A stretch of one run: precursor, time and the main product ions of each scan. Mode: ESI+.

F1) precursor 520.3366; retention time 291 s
strong (>30%): 184.055
medium (5-30%): 104.081 124.976 185.058 520.336
weak (<5%): 86.068 258.095 337.264 502.325

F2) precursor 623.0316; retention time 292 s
strong (>30%): 477.985 540.004 623.031
medium (5-30%): 289.932 331.943 351.950 393.964 413.970 415.967 455.985 475.989 541.006 558.015
weak (<5%): 333.938 353.946 457.978

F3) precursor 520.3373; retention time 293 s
strong (>30%): 184.054
medium (5-30%): 86.067 104.081 124.975 185.058 520.335
weak (<5%): 255.102 258.102 313.264 337.265 355.180 356.189 433.231 481.296 502.324 503.331 517.301

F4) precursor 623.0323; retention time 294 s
strong (>30%): 540.004 623.032
medium (5-30%): 289.933 331.945 351.952 393.964 413.971 415.966 455.982 475.990 477.984 541.008 558.015
weak (<5%): 269.924 291.926 373.957 457.978 559.019

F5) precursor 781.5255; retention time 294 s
strong (>30%): 781.526
medium (5-30%): 485.287 779.506
weak (<5%): 184.053 207.982 385.229 401.253 465.280 467.277 469.288 486.290 501.280 551.332 557.344 558.344 569.358 585.344 778.505

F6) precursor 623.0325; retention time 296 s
strong (>30%): 477.985 540.004 623.032
medium (5-30%): 289.933 331.945 351.952 353.947 393.964 413.972 415.966 455.983 457.980 475.991 541.005 558.015
weak (<5%): 269.925 290.914

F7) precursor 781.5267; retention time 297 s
strong (>30%): 779.513 781.523
medium (5-30%): 184.054 485.284
weak (<5%): 207.979 313.258 385.232 443.272 467.272 469.289 483.285 501.278 557.345 569.344 585.337 586.341 669.463 778.489

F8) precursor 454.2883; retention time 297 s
strong (>30%): 313.263
medium (5-30%): 154.990 282.266 314.268
weak (<5%): 95.059 98.957 109.074 216.048 239.219 283.269 315.273

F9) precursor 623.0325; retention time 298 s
strong (>30%): 477.986 540.004 623.032
medium (5-30%): 331.944 393.965 413.972 415.968 455.983 475.990 541.007 558.014
weak (<5%): 289.931 351.951 353.948 373.955 457.980

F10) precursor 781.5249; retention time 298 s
strong (>30%): 779.512 781.525
medium (5-30%): 184.054 319.213 485.284
weak (<5%): 337.222 359.208 465.294 467.277 469.292 486.287 501.280 551.333 557.349 569.343 585.337 587.347 778.499

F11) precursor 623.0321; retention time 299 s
strong (>30%): 477.985 540.004 623.033
medium (5-30%): 289.930 290.916 331.945 351.951 393.963 413.971 415.966 455.983 457.978 475.991 541.007 558.015
weak (<5%): 353.946 478.985

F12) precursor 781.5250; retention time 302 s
strong (>30%): 781.525
medium (5-30%): 482.293 483.300 485.280 779.511
weak (<5%): 184.053 319.215 320.219 335.209 341.198 481.287 484.310 486.285 501.277 557.342 569.343 685.468 778.495

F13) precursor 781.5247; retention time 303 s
strong (>30%): 781.526
medium (5-30%): 184.054 485.284 486.288 779.508
weak (<5%): 319.218 385.229 399.247 427.282 457.224 483.304 484.310 487.290 501.281 557.344 569.349 585.335 778.499

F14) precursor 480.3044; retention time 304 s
strong (>30%): 339.280
medium (5-30%): 124.911 142.927 154.989 308.282 340.284 461.200 462.201
weak (<5%): 69.039 95.061 149.111 184.053 265.239 309.284 337.258 341.285 463.275 477.256

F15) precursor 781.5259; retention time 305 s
strong (>30%): 781.527
medium (5-30%): 184.054 485.285 779.509
weak (<5%): 207.980 311.194 319.211 385.227 443.272 467.276 483.306 486.289 501.280 557.340 569.338 585.348 667.464 778.493

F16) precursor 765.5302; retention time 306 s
strong (>30%): 765.532
medium (5-30%): 763.517
weak (<5%): 234.106 277.204 463.278 466.291 469.285 470.290 483.303 485.284 486.299 535.336 551.351 553.347 569.342 619.395 747.509 762.500

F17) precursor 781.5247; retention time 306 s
strong (>30%): 781.526
medium (5-30%): 184.055 485.286 779.509
weak (<5%): 227.158 319.216 385.227 401.222 401.263 483.305 486.279 501.279 502.290 557.348 558.357 569.353 585.339 778.499

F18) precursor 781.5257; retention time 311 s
strong (>30%): 779.508 781.523
medium (5-30%): 184.054 317.199 381.255 421.226 483.305 484.309 485.284 485.317 778.496
weak (<5%): 318.202 337.227 385.232 401.219 402.227 422.233 467.286

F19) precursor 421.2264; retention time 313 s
strong (>30%): 146.960 321.133 421.227
medium (5-30%): 203.027 221.038 322.134 337.194
weak (<5%): 123.092 137.001 141.068 143.066 209.113 222.038 225.114 227.125 278.205 333.166 335.191

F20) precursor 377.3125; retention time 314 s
strong (>30%): 157.081 159.095 377.313
medium (5-30%): 69.039 81.043 83.057 109.076 121.077 129.048 149.114 155.063 158.085 158.974 197.115 212.139 225.148 253.181 375.294

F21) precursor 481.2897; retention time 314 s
strong (>30%): 317.236 481.288
medium (5-30%): 187.017 229.069 315.220 318.236 339.180 354.206 355.208 463.278 464.289 467.313 479.217 479.275
weak (<5%): 179.090 323.190 325.208 465.301

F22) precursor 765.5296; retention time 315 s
strong (>30%): 765.531
medium (5-30%): 385.228 763.516
weak (<5%): 234.107 309.066 386.230 401.227 451.280 465.293 467.283 469.290 470.292 485.285 551.335 553.347 569.348 570.347 747.526

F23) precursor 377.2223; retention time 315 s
strong (>30%): 313.167 377.221
medium (5-30%): 157.083 345.193
weak (<5%): 98.949 159.060 159.093 163.125 236.139 251.164 314.170 317.204 337.191 346.196 375.292

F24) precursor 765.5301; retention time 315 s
strong (>30%): 765.531
medium (5-30%): 385.228 763.516
weak (<5%): 361.229 386.231 401.225 465.292 467.276 468.273 469.294 485.284 486.287 551.338 552.334 553.343 569.349 570.351 747.521

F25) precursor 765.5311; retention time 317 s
strong (>30%): 765.531
medium (5-30%): 385.228 386.232 485.284
weak (<5%): 234.108 387.234 403.275 467.273 468.277 469.289 470.289 486.287 551.333 552.335 569.346 570.348 747.523 763.516

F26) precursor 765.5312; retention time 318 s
strong (>30%): 765.530
medium (5-30%): 385.229 469.287 485.284 763.513
weak (<5%): 319.216 386.230 401.223 447.281 467.275 470.289 486.289 541.351 551.330 553.346 569.347 570.346 747.515

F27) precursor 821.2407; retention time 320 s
strong (>30%): 309.066 310.069 703.197 704.200 821.240
medium (5-30%): 91.027 291.054 292.055 311.073 585.153 586.154 705.200
weak (<5%): 215.017 321.067 331.048 399.115 400.120 427.111

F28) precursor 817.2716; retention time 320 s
strong (>30%): 309.065
medium (5-30%): 291.054 310.069 399.113 703.197 704.201
weak (<5%): 91.026 292.058 311.073 321.066 400.119 427.112 585.153 815.525

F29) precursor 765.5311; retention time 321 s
strong (>30%): 763.514 765.529
medium (5-30%): 385.227 386.232 469.287 569.343
weak (<5%): 234.104 319.214 401.264 467.271 467.308 470.293 485.284 486.287 535.337 551.330 570.348 762.517

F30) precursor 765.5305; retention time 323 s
strong (>30%): 763.514 765.528
medium (5-30%): 319.212 385.226 485.284
weak (<5%): 184.055 451.278 465.291 467.307 469.290 489.292 542.347 569.339 570.360 577.495 747.517 762.499 763.414

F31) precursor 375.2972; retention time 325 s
strong (>30%): 235.133 249.150 250.156 251.164 375.297
medium (5-30%): 157.080 195.099 196.105 197.114 207.100 208.107 209.115 210.120 211.131 221.116 223.133 234.122 236.139

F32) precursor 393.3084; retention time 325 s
strong (>30%): 157.080 195.099 209.116 223.132 235.133 249.150 250.157 251.164 375.297
medium (5-30%): 197.113 207.099 208.107 211.132 221.118 234.125 236.139 267.161 376.300

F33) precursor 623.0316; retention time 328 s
strong (>30%): 477.985 540.004 623.031
medium (5-30%): 289.931 331.944 351.951 393.964 413.972 415.967 455.983 475.990 541.008 558.016
weak (<5%): 290.918 373.956 457.979 559.012

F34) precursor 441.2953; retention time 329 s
strong (>30%): 271.157 317.165
medium (5-30%): 119.062 145.077 173.077 177.069 189.108 201.110 203.094 217.105 225.149 243.163 253.145 298.217 318.170 391.293 425.299 441.293

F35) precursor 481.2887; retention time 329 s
strong (>30%): 479.309 481.289
weak (<5%): 109.077 315.221 341.125 464.326

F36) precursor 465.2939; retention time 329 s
strong (>30%): 465.291
medium (5-30%): 449.298 451.283 463.288
weak (<5%): 187.020 270.131 337.206 367.796 431.285

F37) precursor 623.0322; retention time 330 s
strong (>30%): 477.987 540.003 623.032
medium (5-30%): 289.930 331.943 351.951 393.963 413.972 415.968 455.982 457.979 475.990 541.006 558.016
weak (<5%): 125.967 269.925 290.916

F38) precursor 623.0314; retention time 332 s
strong (>30%): 477.986 540.005 623.031
medium (5-30%): 289.930 331.944 351.952 353.947 393.964 413.971 415.966 455.984 475.989 541.006 558.015
weak (<5%): 291.927 457.978

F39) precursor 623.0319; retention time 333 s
strong (>30%): 477.986 540.004 623.032
medium (5-30%): 289.931 331.945 351.951 393.964 413.971 415.967 455.982 457.977 475.990 541.008 558.016
weak (<5%): 269.924 290.916 329.946 353.946

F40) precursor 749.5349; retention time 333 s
strong (>30%): 749.536
medium (5-30%): 747.516
weak (<5%): 184.053 287.224 423.276 424.270 437.189 469.292 470.295 481.282 535.340 537.351 538.359 539.355 553.348 729.541 731.527 732.535

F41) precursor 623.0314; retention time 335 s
strong (>30%): 477.986 540.005 623.031
medium (5-30%): 331.944 351.950 393.964 413.972 415.968 455.986 457.977 475.987 541.007 558.017
weak (<5%): 289.932 290.917

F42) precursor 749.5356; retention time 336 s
strong (>30%): 749.535
medium (5-30%): 469.289 553.349 747.519
weak (<5%): 119.061 185.066 385.228 386.232 470.300 481.289 535.330 537.354 538.352 554.353 555.350 731.514 732.533 746.504

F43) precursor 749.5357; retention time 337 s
strong (>30%): 749.536
medium (5-30%): 385.226 469.286 553.348 747.517
weak (<5%): 229.134 234.109 317.161 386.234 465.300 467.311 535.339 536.341 537.346 554.350 713.510 731.526 732.532

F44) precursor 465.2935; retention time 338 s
strong (>30%): 465.293
medium (5-30%): 135.094 187.019 463.283
weak (<5%): 175.092 185.113 233.139 285.177 299.227 451.314

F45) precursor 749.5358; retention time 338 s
strong (>30%): 749.533
medium (5-30%): 747.519
weak (<5%): 305.231 367.224 385.234 437.191 449.298 453.296 465.292 466.302 469.289 535.338 537.355 553.353 603.404 621.403 746.527 747.449

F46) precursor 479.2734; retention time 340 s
strong (>30%): 371.213 479.273
medium (5-30%): 229.065 325.202 326.210 353.197 354.204 372.214 435.244
weak (<5%): 135.056 149.037 166.041 364.091 414.086 436.248 437.297 477.295 477.333

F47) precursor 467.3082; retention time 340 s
strong (>30%): 467.309
medium (5-30%): 187.021 233.137 465.295
weak (<5%): 119.063 124.015 145.079 175.129 179.131 188.021 215.125 285.173 383.196 391.289 409.302 410.300 451.315 464.281

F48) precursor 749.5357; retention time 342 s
strong (>30%): 749.535
medium (5-30%): 469.288
weak (<5%): 234.107 301.203 302.174 451.278 470.293 471.296 535.336 536.340 537.349 553.347 554.348 731.528 732.521 747.520

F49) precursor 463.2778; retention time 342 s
strong (>30%): 187.018
medium (5-30%): 185.114 188.019 223.050 225.032 255.159 300.046 443.312 463.280

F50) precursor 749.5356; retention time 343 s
strong (>30%): 749.535
medium (5-30%): 469.289 470.291 535.337
weak (<5%): 234.108 301.202 451.276 452.282 471.294 525.357 536.337 553.349 554.352 731.527 732.527 747.517

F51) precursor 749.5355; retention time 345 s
strong (>30%): 749.534
medium (5-30%): 469.289 525.354 553.351 747.520
weak (<5%): 234.107 369.229 451.276 470.290 491.370 526.356 531.402 532.405 535.338 536.342 554.353 613.483 731.523

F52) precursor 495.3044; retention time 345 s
strong (>30%): 187.017 331.252 332.255 495.304
medium (5-30%): 493.287
weak (<5%): 188.031 329.236 333.262 363.162 441.216 451.312

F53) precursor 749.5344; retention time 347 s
strong (>30%): 747.519 749.535
medium (5-30%): 469.284 470.294 491.372 525.354 531.399 532.404 535.338 553.350 613.484 729.549
weak (<5%): 135.096 167.049 213.150 451.277 526.351 614.484

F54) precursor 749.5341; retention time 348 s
strong (>30%): 749.535
medium (5-30%): 385.232 469.286 531.401 747.520
weak (<5%): 386.232 451.279 452.279 470.292 491.364 525.362 532.408 535.339 553.353 554.357 613.488 614.482 746.502

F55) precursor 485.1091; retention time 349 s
strong (>30%): 482.283 483.317 485.113
medium (5-30%): 161.114 209.180 223.076

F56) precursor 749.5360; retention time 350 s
strong (>30%): 749.535
medium (5-30%): 385.229 451.278 469.289 747.514
weak (<5%): 386.232 387.280 449.301 452.282 453.291 470.294 491.372 525.350 535.340 536.342 553.351 554.354 746.509

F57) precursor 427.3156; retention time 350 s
strong (>30%): 173.075 191.088 267.161
medium (5-30%): 69.041 83.056 93.042 121.078 135.093 145.080 211.095 213.111 227.128 268.163 285.170 321.210 339.221 391.297 409.304

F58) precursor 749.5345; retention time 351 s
strong (>30%): 747.517 749.535
medium (5-30%): 385.228 453.291
weak (<5%): 234.108 319.213 386.234 451.279 454.297 469.282 491.365 492.375 525.344 535.334 553.346 554.366 631.503 746.502

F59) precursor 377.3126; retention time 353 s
strong (>30%): 157.080 159.096 377.312
medium (5-30%): 107.060 142.055 149.110 158.084 171.097 197.114 251.166
weak (<5%): 93.042 121.077 135.094 143.060 160.102 211.133 252.169 253.179

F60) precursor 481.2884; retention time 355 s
strong (>30%): 355.216 481.289
medium (5-30%): 356.218
weak (<5%): 357.222 373.226

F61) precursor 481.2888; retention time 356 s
strong (>30%): 355.216 481.289
medium (5-30%): 356.218
weak (<5%): 357.222 373.229

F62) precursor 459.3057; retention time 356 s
strong (>30%): 149.111 191.089 315.220
medium (5-30%): 69.039 83.057 95.059 107.059 125.108 135.093 147.094 150.114 157.078 163.129 187.020 219.194 231.122 245.139 316.225

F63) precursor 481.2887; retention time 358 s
strong (>30%): 355.215 481.288
medium (5-30%): 356.219
weak (<5%): 357.224

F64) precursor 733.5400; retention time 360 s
strong (>30%): 733.540
medium (5-30%): 537.352
weak (<5%): 162.032 317.162 451.314 538.356 539.355 697.520 715.526 716.527 730.514 731.525

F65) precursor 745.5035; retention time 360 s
strong (>30%): 184.054 385.227 551.334 701.513 702.518 745.503
medium (5-30%): 429.273 465.294 469.286 470.293 485.282 552.336 553.336 601.509 602.512 622.039 633.450 743.481

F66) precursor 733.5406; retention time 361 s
strong (>30%): 733.540
medium (5-30%): 537.354 538.359
weak (<5%): 234.108 451.317 469.281 539.361 697.525 715.528 716.531 731.522

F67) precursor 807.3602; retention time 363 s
strong (>30%): 135.019 247.080 359.138 471.195 807.360
medium (5-30%): 248.086 360.139 361.142 379.275 472.196 583.255 695.306 717.444
weak (<5%): 451.313 473.204 493.385 696.298 804.490

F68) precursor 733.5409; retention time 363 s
strong (>30%): 733.540
medium (5-30%): 537.353 731.527
weak (<5%): 176.045 379.279 453.292 454.298 519.347 538.354 539.356 631.384 715.536

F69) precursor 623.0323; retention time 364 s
strong (>30%): 477.986 540.004 623.031
medium (5-30%): 289.930 331.943 351.952 393.964 413.971 415.966 455.983 457.981 475.989 541.005 558.015
weak (<5%): 125.967 333.939 353.947 478.987

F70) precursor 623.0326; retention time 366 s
strong (>30%): 477.985 540.003 623.031
medium (5-30%): 289.934 331.944 351.952 393.965 413.971 415.965 455.986 457.979 475.990 541.007 558.015
weak (<5%): 269.923 353.948 373.956 478.986

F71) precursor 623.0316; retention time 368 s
strong (>30%): 477.987 540.004 623.031
medium (5-30%): 331.945 351.951 393.963 413.972 415.967 455.983 457.979 475.989 541.008 558.016
weak (<5%): 287.934 289.931 291.926 373.955 559.020

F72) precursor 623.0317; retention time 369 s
strong (>30%): 477.985 540.005 558.016 623.032
medium (5-30%): 289.929 331.944 351.951 353.950 393.965 395.961 413.971 415.965 455.983 457.980 475.989 541.009
weak (<5%): 125.968 290.916

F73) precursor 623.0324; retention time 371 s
strong (>30%): 477.985 540.004 558.015 623.032
medium (5-30%): 289.932 290.917 291.930 331.945 351.952 393.964 413.971 415.968 455.984 475.990 541.008
weak (<5%): 352.935 353.947 457.982

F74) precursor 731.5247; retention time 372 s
strong (>30%): 453.292 731.527
medium (5-30%): 150.078 176.048 385.217 454.299 469.293 519.340 537.341 538.352 589.513 728.492 729.494

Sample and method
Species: Clavariadelphus occidentalis
Mass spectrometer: impact HD
Study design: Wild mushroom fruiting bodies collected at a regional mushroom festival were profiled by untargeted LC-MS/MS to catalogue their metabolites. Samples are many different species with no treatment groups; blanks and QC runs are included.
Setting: wild collected, mushroom festival, rural
Material: mushroom fruiting body tissue
Extract: methanol
Dataset: Mount Pisgah Mushrooms 2019 Samples
